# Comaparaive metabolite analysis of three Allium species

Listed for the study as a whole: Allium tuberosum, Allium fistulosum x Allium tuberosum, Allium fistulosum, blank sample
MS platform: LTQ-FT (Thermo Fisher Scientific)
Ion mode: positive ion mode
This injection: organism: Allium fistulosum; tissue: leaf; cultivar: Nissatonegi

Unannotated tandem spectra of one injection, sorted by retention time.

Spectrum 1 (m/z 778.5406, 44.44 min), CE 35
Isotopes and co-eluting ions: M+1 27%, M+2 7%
<peaks>
239.117  15;
267.215  21;
370.970  13;
500.415  51;
518.187  100;
520.111  10;
539.568  13;
594.363  15;
595.287  15;
615.507  15;
616.521  11;
619.262  16;
623.241  16;
624.706  17;
665.621  20;
683.091  13;
686.606  17;
693.329  44;
713.164  19;
725.815  11;
726.493  13;
742.581  40;
743.796  12;
750.803  11;
759.523  13;
760.505  48;
761.342  37;
769.910  23
</peaks>

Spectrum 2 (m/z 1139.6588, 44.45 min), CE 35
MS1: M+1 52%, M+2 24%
<peaks>
914.573  1;
1010.586  5;
1053.560  3;
1081.625  100;
1082.701  8;
1111.657  2;
1121.597  39;
1122.621  4
</peaks>

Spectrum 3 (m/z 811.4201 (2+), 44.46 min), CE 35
<peaks>
308.180  2;
421.182  2;
439.125  2;
456.318  2;
665.800  5;
666.441  7;
680.090  48;
681.098  11;
722.607  9;
723.509  4;
728.018  5;
736.567  100;
737.476  22;
780.207  2;
788.150  22;
789.067  4;
792.910  4;
793.678  6;
801.771  7;
994.529  3;
1065.462  7;
1066.379  4;
1164.534  15;
1165.561  9;
1166.706  4;
1221.614  8;
1222.638  4;
1358.773  1
</peaks>

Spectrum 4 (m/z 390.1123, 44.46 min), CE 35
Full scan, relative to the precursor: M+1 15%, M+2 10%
<peaks>
137.145  6;
162.036  5;
165.085  22;
170.019  4;
205.141  5;
228.913  3;
241.806  8;
249.764  4;
254.752  5;
284.867  12;
289.875  4;
303.858  3;
308.024  100;
310.048  12;
317.016  3;
321.874  12;
333.393  12;
346.223  21;
347.008  11;
358.346  8;
361.023  4;
368.651  19;
373.142  7;
374.085  8;
375.031  24;
380.793  21;
383.249  3;
387.092  9
</peaks>

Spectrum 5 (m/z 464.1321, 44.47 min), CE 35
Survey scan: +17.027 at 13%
<peaks>
133.170  5;
150.897  5;
192.021  6;
193.010  16;
193.932  20;
195.066  100;
196.103  7;
206.909  7;
208.025  23;
209.086  53;
210.097  5;
211.100  8;
212.929  5;
267.294  4;
288.106  7;
358.288  4;
372.090  7;
404.347  6;
407.264  5;
412.405  5;
419.388  4;
423.956  5;
425.895  5;
427.904  23;
445.381  25;
446.428  19;
449.078  8;
459.981  5
</peaks>

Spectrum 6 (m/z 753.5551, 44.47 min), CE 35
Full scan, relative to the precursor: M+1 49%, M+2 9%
<peaks>
313.139  12;
331.694  15;
365.289  11;
427.262  13;
477.520  26;
479.654  10;
500.090  21;
501.067  17;
503.105  12;
508.461  11;
513.573  15;
551.510  25;
553.754  26;
591.588  11;
594.166  14;
604.363  12;
608.814  16;
612.651  18;
656.992  29;
670.569  10;
682.018  23;
695.730  18;
707.267  33;
709.406  31;
735.282  100;
737.118  25;
738.554  45;
739.600  39
</peaks>

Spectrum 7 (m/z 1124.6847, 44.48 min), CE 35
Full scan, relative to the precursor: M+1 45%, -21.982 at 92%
<peaks>
863.558  2;
864.653  2;
898.531  1;
899.501  1;
948.494  1;
994.580  7;
995.617  8;
1037.682  4;
1038.765  4;
1061.586  1;
1065.618  94;
1066.610  100;
1067.719  6;
1095.668  4;
1096.796  2;
1105.686  23;
1106.672  28;
1107.706  1
</peaks>

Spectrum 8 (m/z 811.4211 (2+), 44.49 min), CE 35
<peaks>
308.126  2;
439.277  2;
456.386  2;
665.793  6;
666.516  8;
679.826  24;
680.498  28;
681.405  2;
722.447  9;
723.107  5;
727.899  6;
736.583  100;
737.465  18;
780.273  2;
788.118  17;
789.085  4;
793.216  7;
794.058  4;
801.773  9;
994.486  4;
995.518  2;
1065.494  6;
1066.516  3;
1164.510  14;
1165.488  10;
1166.598  2;
1221.576  6;
1222.582  4
</peaks>

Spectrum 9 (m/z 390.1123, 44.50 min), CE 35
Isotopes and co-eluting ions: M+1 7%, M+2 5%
<peaks>
137.072  26;
150.034  7;
164.157  29;
188.979  7;
207.062  15;
214.196  19;
250.246  9;
251.191  14;
259.177  10;
259.920  9;
269.900  9;
304.990  10;
308.072  100;
317.106  12;
319.157  11;
321.988  31;
330.896  12;
335.068  10;
344.363  9;
348.326  14;
351.771  7;
357.308  8;
361.106  18;
362.302  17;
371.209  27;
372.365  91;
375.031  18;
381.019  23
</peaks>

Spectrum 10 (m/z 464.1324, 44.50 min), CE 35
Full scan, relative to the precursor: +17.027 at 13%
<peaks>
170.077  9;
192.959  28;
194.031  46;
195.076  99;
208.080  44;
209.141  100;
210.019  13;
211.095  26;
226.022  11;
226.987  10;
251.860  8;
283.900  8;
288.211  20;
306.727  8;
336.323  10;
357.015  20;
363.185  8;
398.313  10;
404.366  16;
418.161  22;
419.691  9;
428.115  8;
433.274  11;
445.390  33;
446.386  23;
447.436  20;
448.928  8;
455.218  7
</peaks>

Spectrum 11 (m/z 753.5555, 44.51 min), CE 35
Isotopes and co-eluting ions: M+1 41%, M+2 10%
<peaks>
321.250  12;
332.203  15;
412.083  11;
426.961  33;
432.219  12;
438.211  15;
441.320  17;
497.661  13;
502.972  10;
517.458  27;
531.342  11;
553.234  32;
557.280  15;
558.987  26;
601.359  11;
605.486  10;
633.587  14;
649.684  20;
653.177  10;
693.575  24;
698.408  15;
704.074  14;
711.559  14;
715.456  16;
727.258  16;
735.512  100;
736.499  24;
739.290  29
</peaks>

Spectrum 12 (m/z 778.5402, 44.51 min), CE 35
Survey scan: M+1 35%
<peaks>
269.195  12;
280.853  39;
343.264  26;
357.222  12;
371.136  22;
372.352  16;
416.356  16;
428.873  15;
429.920  17;
464.548  17;
488.874  13;
500.401  34;
503.076  24;
504.888  69;
518.419  12;
519.602  21;
521.210  27;
579.881  13;
595.383  28;
655.984  15;
665.086  21;
695.561  12;
700.432  23;
726.826  33;
741.796  12;
742.695  51;
750.928  31;
760.415  100
</peaks>

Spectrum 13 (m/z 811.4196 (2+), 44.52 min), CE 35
<peaks>
308.146  2;
538.306  2;
666.090  10;
666.825  2;
671.186  2;
680.051  50;
681.045  10;
722.584  13;
723.539  3;
727.678  6;
728.620  2;
736.575  100;
737.530  18;
788.141  21;
789.086  5;
793.305  5;
794.177  4;
801.349  2;
802.082  5;
994.472  5;
995.537  2;
1065.550  7;
1066.554  5;
1164.493  17;
1165.570  10;
1166.599  3;
1221.627  8;
1222.629  4
</peaks>

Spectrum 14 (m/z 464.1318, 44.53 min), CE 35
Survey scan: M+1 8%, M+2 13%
<peaks>
177.109  4;
193.006  17;
194.150  4;
195.151  76;
206.891  8;
208.147  19;
209.139  100;
209.856  15;
210.922  14;
227.079  13;
245.114  5;
254.014  4;
255.061  5;
257.273  6;
266.203  4;
268.072  3;
287.349  4;
293.040  5;
315.119  6;
372.098  4;
380.250  5;
407.403  13;
426.032  3;
428.198  11;
435.486  4;
445.478  16;
446.453  13;
449.733  4
</peaks>

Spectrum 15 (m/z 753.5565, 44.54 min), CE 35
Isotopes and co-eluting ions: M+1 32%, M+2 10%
<peaks>
313.260  78;
336.765  22;
369.410  43;
380.267  27;
386.982  15;
399.094  26;
423.463  20;
428.179  25;
469.855  33;
500.943  44;
508.431  20;
525.264  18;
553.653  100;
605.053  23;
624.506  57;
649.305  14;
659.271  17;
679.848  25;
689.542  32;
694.009  15;
707.863  23;
709.125  18;
717.030  55;
717.740  28;
735.055  32;
735.662  38;
738.608  35;
739.389  76
</peaks>

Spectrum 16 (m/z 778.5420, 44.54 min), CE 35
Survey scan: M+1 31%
<peaks>
281.018  8;
282.917  13;
296.841  22;
370.808  25;
403.215  13;
429.961  10;
433.654  12;
487.161  15;
500.365  100;
503.910  11;
518.249  43;
538.248  10;
549.229  13;
553.227  19;
559.262  23;
570.180  15;
577.703  14;
614.692  12;
619.176  12;
703.896  14;
712.233  18;
733.430  10;
742.459  22;
749.039  10;
758.321  9;
760.350  48;
761.440  12;
763.897  25
</peaks>

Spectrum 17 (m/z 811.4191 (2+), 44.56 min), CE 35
<peaks>
308.166  4;
439.112  3;
456.214  4;
666.077  17;
666.961  4;
680.082  70;
680.988  18;
682.239  4;
722.593  17;
723.449  4;
727.698  8;
728.481  4;
736.371  100;
737.040  88;
737.880  6;
788.132  28;
788.877  7;
793.246  8;
794.022  4;
801.690  11;
994.428  7;
1065.464  13;
1066.465  7;
1164.513  29;
1165.522  16;
1166.609  5;
1221.570  13;
1222.674  9
</peaks>

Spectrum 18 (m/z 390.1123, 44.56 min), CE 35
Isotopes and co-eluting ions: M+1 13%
<peaks>
118.852  6;
137.107  21;
153.053  5;
164.163  14;
164.956  26;
180.110  10;
194.195  10;
220.165  6;
223.107  12;
262.095  4;
265.334  5;
281.260  6;
281.920  8;
301.910  5;
307.902  100;
319.239  9;
322.086  26;
329.342  5;
330.766  8;
345.918  6;
347.253  4;
354.123  12;
354.743  12;
361.897  28;
371.328  27;
372.279  36;
375.030  16;
376.289  6
</peaks>

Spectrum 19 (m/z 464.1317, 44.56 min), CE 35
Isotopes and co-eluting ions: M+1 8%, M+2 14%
<peaks>
133.023  7;
167.139  7;
177.181  20;
193.084  39;
194.025  32;
195.047  93;
207.021  7;
208.127  43;
208.997  68;
210.940  20;
303.287  7;
309.261  7;
333.258  18;
345.234  7;
359.142  6;
371.817  10;
373.882  6;
391.279  9;
406.004  7;
418.315  12;
420.975  7;
436.515  17;
445.319  100;
446.056  28;
446.709  20;
449.006  23;
450.732  8;
455.201  7
</peaks>

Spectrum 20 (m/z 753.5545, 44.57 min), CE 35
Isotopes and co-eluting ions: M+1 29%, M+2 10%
<peaks>
313.382  32;
387.094  22;
425.150  26;
439.863  21;
475.125  23;
489.246  25;
500.951  56;
504.139  28;
581.828  19;
637.375  44;
641.532  24;
664.532  24;
665.547  19;
667.231  22;
675.245  35;
687.993  32;
692.403  21;
702.980  26;
705.279  23;
706.878  20;
717.641  100;
724.104  19;
726.609  58;
730.227  56;
735.064  94;
735.712  91;
736.722  73;
739.403  38
</peaks>

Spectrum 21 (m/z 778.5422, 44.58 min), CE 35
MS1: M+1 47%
<peaks>
248.906  9;
281.107  48;
355.228  15;
371.304  8;
416.253  12;
430.285  19;
431.060  21;
444.998  12;
446.236  18;
500.427  58;
501.883  12;
502.887  34;
503.905  22;
504.817  26;
518.278  100;
520.960  26;
539.282  12;
558.285  11;
567.375  9;
609.461  9;
636.460  9;
646.503  8;
706.883  13;
710.142  14;
717.180  15;
742.568  90;
759.428  20;
760.297  18
</peaks>

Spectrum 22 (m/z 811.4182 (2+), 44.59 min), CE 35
<peaks>
308.199  3;
456.144  2;
555.275  2;
666.106  12;
667.012  3;
679.861  24;
680.553  30;
722.399  6;
723.126  10;
727.687  5;
728.457  2;
736.589  100;
737.503  18;
787.880  10;
788.527  10;
789.490  2;
793.123  8;
793.813  4;
801.762  5;
994.431  3;
995.591  1;
1065.489  7;
1066.542  4;
1164.524  15;
1165.549  10;
1166.589  4;
1221.576  6;
1222.552  5
</peaks>

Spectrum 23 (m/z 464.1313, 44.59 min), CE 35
<peaks>
177.041  11;
192.893  40;
194.119  28;
195.127  100;
196.092  16;
207.099  6;
208.110  23;
209.041  63;
210.104  8;
211.020  7;
213.163  7;
226.822  5;
253.307  6;
287.136  13;
288.008  8;
299.001  7;
308.783  6;
336.300  19;
387.377  5;
405.486  6;
407.084  5;
414.359  7;
428.065  12;
435.183  5;
445.333  39;
446.280  31;
447.301  5;
449.232  10
</peaks>

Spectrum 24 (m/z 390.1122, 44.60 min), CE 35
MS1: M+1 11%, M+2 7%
<peaks>
137.016  6;
164.179  5;
242.864  5;
255.902  10;
266.167  8;
267.178  5;
279.305  6;
281.034  7;
281.925  7;
296.369  5;
297.095  7;
298.085  79;
307.943  100;
319.218  8;
322.000  10;
341.347  5;
343.702  11;
344.796  15;
345.859  9;
348.308  7;
349.155  5;
354.028  6;
362.332  10;
372.371  45;
373.203  5;
375.016  6;
376.236  21;
382.155  6
</peaks>

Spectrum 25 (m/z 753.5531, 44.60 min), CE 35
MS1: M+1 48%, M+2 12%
<peaks>
319.220  20;
428.243  18;
441.991  32;
443.197  46;
461.487  22;
465.326  12;
475.292  16;
477.970  19;
479.207  24;
487.337  16;
501.319  23;
527.613  21;
553.108  23;
607.631  22;
675.630  13;
679.689  49;
694.124  21;
699.276  23;
707.262  27;
712.897  16;
716.960  57;
717.689  49;
724.551  27;
732.214  35;
735.383  100;
736.292  65;
738.097  19;
739.377  21
</peaks>

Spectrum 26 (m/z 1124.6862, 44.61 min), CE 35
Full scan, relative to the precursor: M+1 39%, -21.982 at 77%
<peaks>
863.552  2;
864.516  2;
898.594  2;
899.640  1;
949.644  1;
994.629  8;
995.636  7;
1037.697  3;
1038.741  4;
1061.768  1;
1062.734  1;
1065.625  82;
1066.580  100;
1067.654  4;
1095.646  3;
1096.626  3;
1105.595  19;
1106.658  27;
1107.775  2
</peaks>

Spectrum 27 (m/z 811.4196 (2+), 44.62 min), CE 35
<peaks>
308.158  2;
456.286  2;
666.058  11;
666.963  3;
671.058  1;
680.064  45;
681.059  9;
722.672  12;
723.523  2;
727.495  3;
728.259  3;
736.576  100;
737.499  18;
780.338  2;
788.089  20;
788.977  5;
793.092  5;
794.046  5;
801.699  5;
994.465  4;
995.590  2;
1065.417  7;
1066.522  4;
1164.608  15;
1165.553  9;
1166.505  3;
1221.571  6;
1222.588  4
</peaks>

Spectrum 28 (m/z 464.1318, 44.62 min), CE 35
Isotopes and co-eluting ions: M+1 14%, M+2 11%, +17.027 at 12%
<peaks>
177.129  6;
192.980  33;
193.932  32;
195.141  100;
208.219  44;
209.021  70;
211.060  18;
212.049  5;
274.307  4;
279.031  6;
281.304  7;
291.265  5;
317.759  6;
331.892  5;
362.077  4;
397.687  11;
405.191  5;
417.217  4;
418.448  8;
423.072  6;
428.019  19;
433.014  3;
435.243  6;
445.371  21;
446.391  39;
447.025  10;
455.248  22;
460.983  5
</peaks>

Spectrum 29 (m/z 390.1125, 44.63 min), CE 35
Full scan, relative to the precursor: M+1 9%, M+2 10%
<peaks>
132.923  3;
136.982  3;
149.092  11;
150.097  9;
164.208  7;
207.958  5;
219.186  2;
223.067  2;
224.095  5;
241.007  2;
251.067  2;
271.926  2;
281.341  7;
282.260  9;
296.282  3;
297.831  100;
307.958  16;
311.149  2;
321.965  9;
342.750  3;
344.684  5;
346.187  3;
348.762  3;
354.101  2;
358.310  3;
371.863  48;
375.733  3;
382.194  2
</peaks>

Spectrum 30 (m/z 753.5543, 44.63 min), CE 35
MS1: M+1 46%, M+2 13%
<peaks>
369.304  28;
371.440  29;
405.200  31;
407.116  29;
429.022  26;
461.371  62;
477.478  27;
479.314  81;
484.794  45;
513.683  41;
543.538  29;
550.884  32;
552.254  36;
553.444  60;
571.699  67;
595.160  37;
603.206  48;
619.639  32;
626.751  100;
645.104  51;
657.530  29;
671.573  49;
730.173  31;
735.086  98;
735.939  99;
736.729  48;
738.672  64;
747.188  35
</peaks>
